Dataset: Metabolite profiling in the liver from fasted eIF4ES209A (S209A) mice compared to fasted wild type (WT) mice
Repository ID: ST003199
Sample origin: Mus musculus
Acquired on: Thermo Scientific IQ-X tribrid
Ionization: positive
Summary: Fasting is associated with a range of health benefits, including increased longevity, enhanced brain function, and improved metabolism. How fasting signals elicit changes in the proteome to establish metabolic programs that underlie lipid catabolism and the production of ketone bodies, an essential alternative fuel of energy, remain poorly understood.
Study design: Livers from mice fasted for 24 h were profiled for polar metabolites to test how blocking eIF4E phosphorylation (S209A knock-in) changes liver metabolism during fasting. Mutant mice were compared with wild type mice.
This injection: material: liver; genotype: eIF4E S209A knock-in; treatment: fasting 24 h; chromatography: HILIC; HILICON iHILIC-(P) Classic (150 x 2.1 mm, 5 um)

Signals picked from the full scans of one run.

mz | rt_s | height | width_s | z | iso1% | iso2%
203.103 | 292 | 3.9e4 | 23 | - | - | -
147.077 | 293 | 3.3e5 | 11 | 1 | 6 | -
106.086 | 293 | 1.6e5 | 9 | - | - | -
190.085 | 293 | 1.4e5 | 11 | - | - | -
216.098 | 293 | 4.2e4 | 9 | - | - | -
261.127 | 295 | 2.7e5 | 12 | - | - | -
717.200 | 295 | 2.5e5 | 11 | 1 | 28 | 11
262.111 | 295 | 1.8e5 | 17 | - | - | -
189.079 | 295 | 1.4e5 | 9 | - | - | -
630.360 | 295 | 1.4e5 | 12 | 2 | 75 | -
320.182 | 295 | 1.3e5 | 8 | - | - | -
359.084 | 295 | 7.7e4 | 9 | - | - | -
359.131 | 295 | 6.9e4 | 11 | - | - | -
359.078 | 295 | 6.7e4 | 12 | - | - | -
357.089 | 295 | 6.4e4 | 9 | - | - | -
246.124 | 295 | 5.1e4 | 9 | - | - | -
126.055 | 295 | 4.4e4 | 12 | - | - | -
448.416 | 295 | 3.6e4 | 14 | - | - | -
437.081 | 295 | 3.5e4 | 9 | - | - | -
168.069 | 295 | 3.0e4 | 17 | - | - | -
381.087 | 296 | 4.6e5 | 15 | 1 | 12 | -
256.097 | 296 | 4.0e5 | 9 | 1 | 15 | -
130.086 | 296 | 3.9e5 | 9 | - | - | -
132.096 | 296 | 3.6e5 | 8 | - | - | -
159.113 | 296 | 3.0e5 | 9 | - | - | -
739.182 | 296 | 1.3e5 | 12 | 1 | 30 | -
592.174 | 296 | 1.3e5 | 15 | 1 | 23 | -
397.060 | 296 | 1.2e5 | 14 | - | - | -
206.103 | 296 | 8.0e4 | 11 | - | - | -
132.113 | 296 | 6.1e4 | 8 | - | - | -
89.775 | 296 | 4.8e4 | 12 | - | - | -
529.210 | 296 | 4.7e4 | 12 | - | - | -
370.234 | 296 | 4.3e4 | 8 | - | - | -
288.254 | 296 | 3.8e4 | 37 | - | - | -
89.777 | 296 | 3.8e4 | 12 | - | - | -
242.139 | 296 | 3.5e4 | 14 | - | - | -
490.199 | 298 | 2.1e5 | 9 | 1 | 18 | -
783.573 | 298 | 2.0e5 | 6 | 1 | 71 | -
626.388 | 298 | 1.2e5 | 8 | 1 | 41 | -
200.122 | 298 | 1.1e5 | 8 | - | - | -
